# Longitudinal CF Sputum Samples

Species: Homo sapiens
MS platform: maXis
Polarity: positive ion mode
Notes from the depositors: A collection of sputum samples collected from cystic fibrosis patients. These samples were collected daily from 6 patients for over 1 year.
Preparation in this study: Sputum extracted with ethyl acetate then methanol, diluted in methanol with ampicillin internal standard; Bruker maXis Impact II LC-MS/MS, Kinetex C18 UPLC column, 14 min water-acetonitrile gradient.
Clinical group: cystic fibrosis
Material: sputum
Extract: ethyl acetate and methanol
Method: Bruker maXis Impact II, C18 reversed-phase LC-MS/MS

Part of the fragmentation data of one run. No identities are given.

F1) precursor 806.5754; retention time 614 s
    [124.999] 2
    [146.981] 12
    [164.007] 3
    [184.073] 100
    [185.079] 3
    [337.275] 5
    [361.276] 7
    [603.538] 7
    [605.552] 2
    [625.516] 19
    [626.524] 5
    [627.531] 4
    [749.512] 25
    [750.513] 6
    [751.526] 5
    [803.677] 2

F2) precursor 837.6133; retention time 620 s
    [146.983] 15
    [184.072] 100
    [184.113] 4
    [185.074] 7
    [362.274] 4
    [650.513] 8
    [651.524] 11
    [652.604] 4
    [653.586] 3
    [654.655] 3
    [768.498] 3
    [770.517] 3
    [774.485] 5
    [775.504] 3
    [776.588] 6
    [777.533] 5
    [777.588] 5
    [778.540] 3
    [833.579] 10
    [834.598] 10
    [835.662] 13
    [837.617] 7

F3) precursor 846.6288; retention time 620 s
    [146.977] 6
    [184.073] 100
    [184.115] 4
    [184.128] 6
    [643.600] 3
    [661.553] 6
    [665.592] 6
    [732.507] 3
    [783.549] 3
    [784.516] 4
    [785.536] 14
    [786.529] 4
    [787.548] 7
    [788.534] 4
    [788.626] 4
    [789.528] 4
    [789.586] 7
    [790.577] 3
    [842.607] 3
    [843.603] 5
    [844.621] 9
    [846.635] 11

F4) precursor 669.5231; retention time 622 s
    [224.207] 7
    [254.241] 8
    [265.267] 7
    [297.095] 7
    [323.266] 6
    [339.226] 12
    [341.236] 6
    [361.275] 5
    [370.358] 5
    [401.302] 5
    [415.224] 5
    [427.319] 6
    [507.412] 16
    [507.447] 8
    [508.425] 15
    [585.455] 10
    [601.514] 5
    [651.516] 11
    [652.533] 5
    [667.537] 7
    [669.518] 100

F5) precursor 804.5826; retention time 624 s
    [124.017] 3
    [146.982] 4
    [184.073] 100
    [185.075] 8
    [253.136] 3
    [337.273] 4
    [344.177] 3
    [361.272] 15
    [388.293] 4
    [389.306] 3
    [550.525] 3
    [603.534] 11
    [625.521] 16
    [626.569] 4
    [735.534] 3
    [745.601] 4
    [749.512] 15
    [800.644] 3
    [801.579] 4
    [801.651] 6
    [802.554] 3
    [802.663] 4

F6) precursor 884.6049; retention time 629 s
    [184.073] 13
    [185.085] 7
    [253.142] 6
    [275.222] 6
    [305.180] 5
    [343.012] 6
    [515.403] 5
    [775.516] 4
    [812.599] 4
    [884.608] 100

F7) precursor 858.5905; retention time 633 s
    [184.072] 11
    [185.074] 3
    [252.267] 6
    [264.269] 75
    [265.274] 4
    [282.278] 11
    [490.500] 6
    [502.499] 15
    [503.503] 4
    [504.518] 4
    [520.509] 100
    [521.511] 12
    [682.560] 4
    [844.609] 17
    [845.622] 4

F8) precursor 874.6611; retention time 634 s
    [86.095] 7
    [104.109] 6
    [108.086] 6
    [184.072] 100
    [185.079] 5
    [191.136] 8
    [249.105] 6
    [253.144] 5
    [389.369] 6
    [425.223] 5
    [483.331] 5
    [490.355] 5
    [671.658] 4
    [672.412] 5
    [770.609] 7
    [808.588] 5
    [813.518] 4
    [814.562] 4
    [815.594] 10
    [872.645] 9
    [872.707] 4
    [874.664] 17

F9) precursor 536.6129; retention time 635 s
    [281.288] 6
    [282.283] 23
    [284.324] 4
    [285.331] 4
    [286.342] 2
    [303.119] 2
    [339.102] 2
    [350.249] 2
    [505.516] 2
    [521.303] 2
    [522.341] 2
    [536.613] 100

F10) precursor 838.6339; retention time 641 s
    [109.108] 6
    [115.075] 5
    [125.000] 8
    [146.981] 6
    [155.176] 5
    [173.123] 5
    [184.073] 100
    [185.073] 9
    [206.057] 6
    [339.283] 5
    [550.404] 5
    [652.555] 5
    [766.576] 8
    [768.496] 5
    [770.490] 4
    [775.519] 10
    [777.534] 8
    [777.597] 14
    [834.620] 4
    [835.616] 9
    [836.610] 6
    [838.629] 9

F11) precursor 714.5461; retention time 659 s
    [104.101] 6
    [137.061] 6
    [184.072] 100
    [206.066] 8
    [224.095] 6
    [297.096] 6
    [313.263] 7
    [339.293] 7
    [353.096] 9
    [421.298] 8
    [431.287] 6
    [575.501] 7
    [643.526] 5
    [655.472] 11

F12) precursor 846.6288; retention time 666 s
    [109.100] 8
    [111.117] 10
    [146.979] 11
    [147.115] 7
    [179.069] 7
    [184.072] 100
    [506.250] 7
    [666.563] 12
    [668.484] 8
    [685.614] 7
    [721.557] 7
    [781.579] 7
    [782.563] 16
    [786.568] 12
    [787.561] 18
    [788.014] 8
    [788.605] 11
    [789.582] 15
    [791.515] 7
    [842.591] 8
    [844.614] 18
    [846.622] 12

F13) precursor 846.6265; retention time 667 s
    [109.099] 7
    [146.984] 8
    [162.960] 6
    [184.074] 100
    [203.099] 5
    [305.291] 5
    [343.335] 6
    [643.600] 4
    [663.606] 5
    [665.577] 4
    [782.558] 9
    [782.732] 4
    [785.548] 18
    [785.599] 6
    [786.435] 4
    [788.557] 5
    [789.585] 6
    [791.046] 4
    [807.984] 7
    [843.474] 4
    [844.613] 15
    [844.716] 4

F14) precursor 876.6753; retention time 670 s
    [123.076] 7
    [124.999] 10
    [184.073] 100
    [185.076] 15
    [264.265] 8
    [284.057] 6
    [383.245] 6
    [453.259] 8
    [520.431] 7
    [534.514] 13
    [627.525] 6
    [690.588] 6
    [750.540] 6
    [808.567] 6
    [809.581] 10
    [810.610] 8
    [814.573] 8
    [815.624] 9
    [820.644] 6
    [861.617] 7
    [874.660] 11
    [876.674] 17

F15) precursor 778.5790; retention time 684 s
    [146.982] 71
    [164.008] 14
    [184.073] 100
    [185.076] 14
    [265.257] 7
    [361.272] 10
    [385.276] 9
    [387.299] 8
    [389.303] 7
    [465.248] 10
    [478.320] 8
    [485.284] 7
    [577.513] 20
    [599.505] 53
    [600.499] 17
    [613.571] 7
    [723.496] 62
    [724.509] 9
    [733.531] 8
    [775.545] 14
    [776.541] 19
    [778.573] 10

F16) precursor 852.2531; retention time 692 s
    [146.975] 4
    [147.088] 4
    [184.074] 100
    [223.064] 8
    [299.067] 5
    [355.074] 27
    [356.076] 7
    [357.075] 9
    [371.101] 17
    [373.099] 8
    [429.086] 12
    [600.542] 6
    [627.491] 4
    [723.500] 6
    [782.586] 11
    [783.585] 7
    [784.584] 4
    [789.560] 5
    [790.593] 10
    [791.609] 6
    [794.597] 6
    [848.654] 7

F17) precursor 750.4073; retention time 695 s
    [135.118] 4
    [164.010] 7
    [184.073] 96
    [185.076] 5
    [186.074] 4
    [361.273] 8
    [364.262] 4
    [389.302] 11
    [605.550] 9
    [606.551] 11
    [611.535] 7
    [705.481] 4
    [707.491] 7
    [709.383] 100
    [710.384] 45
    [711.379] 51
    [712.389] 12
    [746.505] 6
    [746.588] 4
    [747.507] 6
    [747.596] 4
    [748.516] 4

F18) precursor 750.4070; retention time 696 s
    [146.984] 3
    [164.011] 6
    [184.074] 72
    [185.075] 6
    [265.251] 3
    [361.272] 5
    [362.278] 3
    [389.306] 5
    [605.554] 4
    [606.546] 5
    [607.557] 3
    [611.534] 3
    [705.478] 3
    [707.492] 6
    [709.382] 100
    [710.384] 45
    [711.380] 54
    [712.376] 12
    [713.380] 2
    [747.511] 3
    [747.621] 4
    [748.519] 5

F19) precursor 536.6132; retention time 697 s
    [86.098] 2
    [124.120] 2
    [238.132] 2
    [261.114] 1
    [281.028] 2
    [281.291] 2
    [282.053] 1
    [282.279] 12
    [283.289] 2
    [283.311] 2
    [284.330] 2
    [284.355] 2
    [299.306] 2
    [311.325] 2
    [405.308] 2
    [407.246] 1
    [447.390] 2
    [536.610] 100

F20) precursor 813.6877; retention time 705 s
    [146.979] 7
    [184.075] 100
    [185.073] 13
    [573.483] 4
    [683.500] 5
    [697.489] 4
    [756.538] 4
    [775.530] 4
    [777.611] 5
    [810.625] 4
    [811.617] 5

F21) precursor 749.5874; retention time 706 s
    [93.072] 2
    [121.101] 2
    [164.006] 3
    [184.073] 100
    [185.078] 5
    [265.248] 2
    [279.277] 3
    [361.275] 10
    [362.277] 4
    [387.285] 3
    [389.304] 7
    [392.295] 2
    [605.545] 15
    [606.545] 7
    [607.564] 3
    [609.518] 2
    [611.537] 7
    [709.379] 84
    [710.384] 41
    [711.382] 40
    [712.388] 9
    [746.602] 5

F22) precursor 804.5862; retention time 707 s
    [121.099] 11
    [146.980] 21
    [164.007] 10
    [184.074] 100
    [184.200] 12
    [185.073] 10
    [362.283] 10
    [389.302] 8
    [399.171] 8
    [448.409] 8
    [492.334] 9
    [552.531] 9
    [600.510] 9
    [603.533] 13
    [625.526] 12
    [735.522] 10
    [736.536] 10
    [749.508] 21
    [756.550] 13
    [760.746] 10
    [782.553] 10
    [801.649] 8

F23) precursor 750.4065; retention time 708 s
    [164.008] 2
    [184.073] 17
    [709.379] 100
    [710.383] 42
    [711.379] 46
    [712.383] 16
    [713.392] 2

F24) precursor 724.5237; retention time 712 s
    [109.098] 10
    [120.967] 19
    [164.006] 52
    [184.074] 100
    [185.080] 32
    [279.262] 12
    [337.275] 18
    [339.291] 19
    [397.287] 9
    [417.260] 9
    [441.239] 27
    [542.492] 9
    [561.516] 22
    [562.526] 9
    [585.518] 17
    [587.549] 10
    [681.481] 51
    [682.480] 33
    [710.362] 9
    [721.589] 11
    [722.506] 21
    [724.532] 58

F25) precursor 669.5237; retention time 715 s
    [137.098] 6
    [181.086] 8
    [279.159] 7
    [283.101] 8
    [283.259] 14
    [302.100] 6
    [311.149] 6
    [311.295] 10
    [339.229] 30
    [340.239] 17
    [436.279] 9
    [507.420] 58
    [507.491] 9
    [507.572] 6
    [508.420] 13
    [541.525] 6
    [583.409] 8
    [601.484] 10
    [651.513] 6
    [652.512] 9
    [653.496] 12
    [669.516] 100

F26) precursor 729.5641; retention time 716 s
    [123.113] 4
    [127.165] 4
    [137.053] 4
    [184.073] 100
    [203.180] 3
    [233.157] 5
    [248.247] 4
    [276.166] 4
    [337.276] 24
    [337.313] 3
    [338.288] 5
    [339.289] 21
    [340.302] 9
    [390.271] 11
    [392.295] 7
    [585.526] 16
    [586.516] 5
    [587.538] 6
    [671.464] 4
    [726.537] 6
    [727.455] 5
    [727.578] 5

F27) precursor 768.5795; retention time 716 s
    [86.095] 2
    [124.999] 4
    [146.980] 10
    [164.009] 6
    [184.073] 100
    [185.076] 5
    [561.515] 2
    [564.548] 3
    [577.512] 3
    [585.520] 3
    [605.560] 2
    [627.541] 3
    [628.531] 2
    [629.546] 6
    [697.479] 2
    [707.500] 9
    [708.505] 4
    [709.510] 10
    [710.521] 3
    [711.531] 4
    [766.570] 8
    [768.582] 13

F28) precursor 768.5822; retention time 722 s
    [120.965] 3
    [146.981] 10
    [164.009] 6
    [184.074] 100
    [185.078] 3
    [341.304] 3
    [561.530] 3
    [563.538] 6
    [564.533] 3
    [625.517] 3
    [627.530] 5
    [629.556] 3
    [707.502] 11
    [708.499] 6
    [709.515] 12
    [710.513] 4
    [723.487] 2
    [724.487] 2
    [726.509] 2
    [756.545] 2
    [766.574] 9
    [768.587] 14

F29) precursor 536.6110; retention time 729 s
    [123.078] 2
    [131.094] 2
    [162.110] 1
    [187.152] 2
    [199.089] 1
    [205.155] 2
    [233.110] 2
    [282.278] 11
    [282.316] 2
    [283.274] 3
    [284.341] 7
    [285.339] 3
    [311.312] 1
    [393.261] 2
    [499.372] 2
    [532.659] 2
    [533.320] 1
    [534.255] 1
    [536.612] 100

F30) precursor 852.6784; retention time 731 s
    [118.084] 4
    [146.983] 11
    [184.073] 100
    [185.077] 20
    [321.166] 5
    [355.096] 5
    [385.282] 4
    [653.352] 4
    [697.500] 4
    [723.495] 11
    [744.935] 4
    [782.564] 20
    [783.564] 24
    [784.584] 7
    [790.561] 6
    [795.603] 4
    [807.983] 4
    [808.150] 4
    [815.435] 4
    [848.660] 4
    [849.646] 10
    [850.574] 9

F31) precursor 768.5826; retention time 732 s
    [120.964] 3
    [123.118] 2
    [125.003] 3
    [135.119] 3
    [146.980] 11
    [164.008] 11
    [184.073] 100
    [185.081] 5
    [279.266] 3
    [561.520] 4
    [563.542] 6
    [605.545] 4
    [627.524] 5
    [629.545] 5
    [707.498] 10
    [708.499] 6
    [709.521] 13
    [710.507] 3
    [711.510] 3
    [756.546] 3
    [766.562] 7
    [768.587] 10

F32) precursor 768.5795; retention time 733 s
    [97.065] 3
    [120.966] 2
    [124.998] 3
    [146.983] 11
    [164.006] 4
    [184.073] 100
    [563.542] 3
    [583.510] 3
    [587.500] 4
    [599.497] 3
    [605.547] 3
    [625.520] 4
    [627.525] 2
    [707.496] 12
    [708.491] 4
    [709.513] 12
    [710.524] 5
    [711.509] 3
    [726.514] 3
    [757.547] 2
    [766.570] 11
    [768.576] 10

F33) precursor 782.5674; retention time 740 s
    [86.095] 3
    [146.982] 42
    [161.980] 3
    [164.993] 4
    [184.074] 100
    [239.245] 3
    [255.229] 4
    [390.309] 6
    [408.216] 3
    [467.255] 6
    [573.470] 3
    [577.521] 26
    [578.524] 7
    [599.502] 46
    [600.508] 19
    [601.514] 9
    [641.538] 3
    [723.499] 58
    [724.500] 22
    [725.499] 11
    [780.544] 5
    [782.571] 96

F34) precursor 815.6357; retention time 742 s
    [86.100] 3
    [146.982] 12
    [184.074] 100
    [184.115] 4
    [185.076] 9
    [186.077] 4
    [357.351] 3
    [613.554] 4
    [628.531] 3
    [629.537] 4
    [744.480] 3
    [746.516] 4
    [747.522] 4
    [752.535] 5
    [754.528] 3
    [756.560] 8
    [759.530] 12
    [760.526] 3
    [760.582] 3
    [811.609] 10
    [812.629] 5
    [813.633] 5

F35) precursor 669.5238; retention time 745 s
    [223.093] 7
    [232.997] 8
    [259.205] 6
    [281.103] 7
    [283.276] 7
    [311.308] 9
    [339.223] 44
    [340.229] 7
    [341.223] 6
    [384.347] 6
    [415.226] 7
    [416.235] 16
    [426.226] 6
    [507.427] 16
    [508.424] 9
    [510.431] 9
    [583.405] 8
    [640.663] 6
    [653.537] 6
    [654.498] 7
    [667.527] 7
    [669.518] 100

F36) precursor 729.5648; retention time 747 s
    [95.086] 4
    [111.119] 7
    [120.967] 5
    [133.097] 8
    [149.134] 4
    [163.151] 7
    [184.074] 100
    [184.129] 4
    [306.277] 5
    [337.274] 23
    [338.283] 7
    [339.287] 55
    [340.295] 10
    [392.296] 6
    [409.765] 4
    [427.229] 5
    [466.342] 6
    [470.361] 5
    [588.530] 5
    [683.499] 6
    [727.481] 5
    [727.557] 5

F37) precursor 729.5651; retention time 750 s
    [107.086] 6
    [124.995] 9
    [143.106] 7
    [147.005] 6
    [164.011] 12
    [184.073] 100
    [265.254] 9
    [306.286] 6
    [307.306] 6
    [332.298] 6
    [337.269] 24
    [338.274] 6
    [339.291] 69
    [340.301] 7
    [390.270] 9
    [392.290] 8
    [481.247] 6
    [585.533] 10
    [586.547] 7
    [587.535] 13
    [671.407] 5
    [727.556] 7

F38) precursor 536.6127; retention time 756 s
    [106.087] 2
    [110.071] 2
    [135.172] 2
    [147.080] 2
    [211.095] 2
    [225.148] 2
    [252.275] 4
    [256.263] 5
    [257.271] 2
    [264.269] 76
    [265.266] 10
    [281.290] 2
    [282.279] 12
    [283.278] 4
    [289.215] 2
    [349.159] 2
    [392.243] 2
    [520.547] 2
    [521.409] 2
    [536.612] 100

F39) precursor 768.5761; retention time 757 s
    [120.965] 5
    [146.980] 11
    [164.007] 9
    [184.074] 100
    [185.078] 5
    [563.541] 5
    [564.545] 2
    [605.550] 3
    [606.542] 6
    [627.533] 5
    [628.522] 3
    [629.547] 5
    [707.503] 7
    [708.512] 2
    [709.514] 12
    [710.511] 4
    [710.542] 3
    [711.517] 4
    [725.512] 4
    [726.499] 3
    [766.570] 7
    [768.572] 11

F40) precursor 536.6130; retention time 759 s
    [107.084] 3
    [185.072] 2
    [207.104] 1
    [219.132] 1
    [254.259] 1
    [256.256] 1
    [264.266] 15
    [265.295] 2
    [269.173] 1
    [281.301] 3
    [282.277] 16
    [300.314] 3
    [311.293] 2
    [435.272] 1
    [536.612] 100

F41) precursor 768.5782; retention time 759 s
    [146.984] 11
    [164.009] 7
    [184.073] 100
    [185.078] 2
    [206.138] 3
    [378.274] 4
    [563.549] 5
    [565.541] 2
    [584.520] 3
    [603.538] 3
    [605.551] 6
    [627.522] 6
    [629.555] 4
    [707.498] 5
    [708.499] 4
    [709.509] 11
    [710.518] 4
    [723.478] 6
    [725.506] 3
    [756.554] 3
    [766.575] 5
    [768.578] 9

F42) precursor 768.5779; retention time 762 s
    [146.980] 10
    [164.008] 10
    [184.074] 100
    [185.074] 6
    [247.239] 3
    [441.244] 4
    [563.543] 4
    [583.512] 4
    [587.497] 4
    [603.539] 4
    [605.541] 5
    [627.537] 5
    [629.547] 4
    [707.498] 11
    [708.499] 4
    [709.521] 7
    [710.506] 4
    [723.508] 7
    [725.506] 6
    [726.510] 3
    [766.569] 8
    [768.573] 10

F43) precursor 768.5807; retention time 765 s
    [86.097] 5
    [87.103] 3
    [89.061] 3
    [120.966] 3
    [146.982] 11
    [164.007] 12
    [184.072] 100
    [185.075] 6
    [563.534] 6
    [566.538] 2
    [586.545] 2
    [605.567] 4
    [625.515] 2
    [627.532] 11
    [629.554] 6
    [707.500] 8
    [708.496] 5
    [709.516] 9
    [710.520] 2
    [725.517] 4
    [766.549] 6
    [768.579] 13

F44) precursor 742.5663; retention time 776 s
    [146.983] 4
    [164.997] 3
    [167.977] 3
    [184.073] 100
    [185.076] 4
    [263.241] 4
    [267.092] 3
    [308.290] 5
    [341.323] 3
    [383.162] 3
    [537.517] 11
    [579.509] 3
    [600.501] 7
    [603.531] 18
    [604.532] 3
    [605.547] 27
    [681.486] 7
    [682.481] 4
    [683.492] 12
    [684.503] 9
    [740.553] 8
    [742.575] 16

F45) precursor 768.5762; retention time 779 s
    [86.095] 4
    [146.980] 9
    [164.008] 11
    [167.975] 3
    [184.072] 100
    [185.077] 4
    [267.265] 3
    [561.528] 3
    [563.546] 4
    [565.514] 4
    [585.521] 4
    [603.526] 4
    [605.549] 5
    [627.523] 5
    [628.530] 4
    [629.558] 3
    [707.504] 5
    [709.511] 14
    [710.507] 4
    [725.510] 5
    [766.539] 4
    [768.574] 9

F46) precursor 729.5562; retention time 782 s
    [121.099] 8
    [133.104] 9
    [184.075] 100
    [184.143] 11
    [279.273] 8
    [303.238] 8
    [311.255] 8
    [337.271] 49
    [337.329] 7
    [339.290] 65
    [340.293] 17
    [341.302] 9
    [390.271] 12
    [391.275] 9
    [392.294] 11
    [563.533] 9
    [585.531] 12
    [587.541] 9
    [588.540] 16
    [591.525] 9
    [726.550] 10
    [727.534] 8

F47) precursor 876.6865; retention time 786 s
    [86.098] 12
    [146.981] 13
    [184.073] 100
    [185.074] 7
    [389.377] 4
    [598.369] 4
    [669.614] 8
    [744.478] 4
    [751.515] 5
    [808.575] 9
    [809.017] 4
    [809.604] 8
    [810.591] 22
    [811.593] 11
    [815.588] 10
    [816.596] 9
    [817.619] 7
    [820.610] 5
    [872.655] 4
    [873.652] 7
    [874.665] 10
    [876.690] 17

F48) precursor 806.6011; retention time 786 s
    [146.983] 65
    [164.008] 12
    [164.993] 12
    [184.074] 100
    [337.272] 9
    [361.270] 15
    [363.306] 7
    [389.307] 15
    [446.342] 9
    [603.544] 24
    [604.537] 13
    [605.547] 24
    [625.513] 61
    [626.516] 32
    [627.529] 51
    [748.551] 7
    [749.511] 74
    [750.520] 34
    [751.525] 81
    [752.531] 8
    [802.571] 7
    [803.618] 8

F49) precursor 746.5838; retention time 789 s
    [184.073] 100
    [185.076] 6
    [265.253] 2
    [603.532] 10
    [604.533] 6
    [605.549] 41
    [606.553] 17
    [607.555] 4

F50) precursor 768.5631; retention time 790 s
    [120.967] 2
    [146.983] 3
    [164.008] 12
    [184.073] 100
    [185.076] 3
    [563.539] 3
    [605.551] 3
    [625.511] 2
    [627.532] 11
    [628.535] 5
    [629.548] 10
    [630.551] 4
    [707.494] 5
    [709.512] 9
    [710.513] 2
    [711.526] 3
    [725.508] 4
    [726.509] 2
    [766.545] 3
    [768.556] 9

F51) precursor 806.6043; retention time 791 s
    [146.982] 40
    [184.073] 100
    [185.079] 8
    [203.178] 9
    [337.277] 5
    [361.273] 33
    [362.275] 6
    [363.288] 7
    [387.285] 4
    [389.306] 7
    [446.338] 7
    [603.539] 5
    [605.550] 13
    [624.562] 5
    [625.516] 19
    [627.532] 24
    [665.590] 5
    [748.565] 6
    [749.503] 19
    [750.508] 7
    [751.525] 27
    [752.526] 5

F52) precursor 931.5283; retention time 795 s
    [146.984] 5
    [184.072] 22
    [283.021] 8
    [286.989] 64
    [287.994] 4
    [304.999] 4
    [341.299] 4
    [477.333] 4
    [625.524] 4
    [651.522] 6
    [652.535] 4
    [653.543] 9
    [654.556] 4
    [655.565] 11
    [656.495] 4
    [656.559] 3
    [793.436] 3
    [796.509] 3
    [877.682] 4
    [927.683] 3
    [929.502] 5
    [931.527] 100

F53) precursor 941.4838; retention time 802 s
    [163.148] 7
    [292.105] 12
    [341.302] 24
    [357.177] 11
    [358.168] 11
    [359.167] 100
    [360.173] 32
    [361.169] 12
    [495.150] 21
    [497.164] 11
    [513.168] 7
    [549.220] 8
    [605.559] 7
    [625.516] 8
    [627.532] 21
    [630.552] 9
    [657.212] 11
    [699.465] 21
    [700.454] 12
    [701.480] 11
    [781.430] 7
    [941.485] 28

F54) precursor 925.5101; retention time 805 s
    [184.074] 2
    [922.008] 100
    [923.013] 31
    [925.508] 12

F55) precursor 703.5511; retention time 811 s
    [107.084] 12
    [110.077] 12
    [129.103] 23
    [184.074] 28
    [201.089] 12
    [206.163] 11
    [208.073] 11
    [240.135] 10
    [251.121] 11
    [279.263] 10
    [298.150] 11
    [337.271] 13
    [338.280] 11
    [339.287] 100
    [340.297] 21
    [386.209] 10
    [438.305] 22
    [449.906] 12
    [506.937] 10
    [553.625] 11
    [561.519] 16
    [655.854] 11

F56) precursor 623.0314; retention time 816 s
    [84.958] 8
    [88.041] 8
    [230.164] 8
    [233.093] 8
    [287.951] 8
    [331.958] 11
    [351.961] 11
    [410.499] 8
    [411.985] 8
    [413.977] 14
    [433.249] 7
    [455.991] 9
    [465.198] 7
    [475.989] 18
    [477.985] 13
    [478.025] 12
    [478.983] 11
    [494.005] 8
    [540.006] 73
    [541.025] 10
    [558.018] 10
    [623.030] 100

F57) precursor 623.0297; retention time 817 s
    [98.982] 9
    [129.100] 9
    [173.087] 9
    [287.835] 9
    [292.923] 9
    [331.946] 8
    [351.967] 11
    [388.684] 10
    [413.981] 13
    [417.012] 8
    [424.329] 8
    [455.984] 15
    [476.002] 14
    [477.993] 30
    [503.826] 9
    [540.004] 87
    [541.001] 22
    [558.024] 23
    [558.201] 9
    [590.167] 10
    [609.718] 14
    [623.030] 100
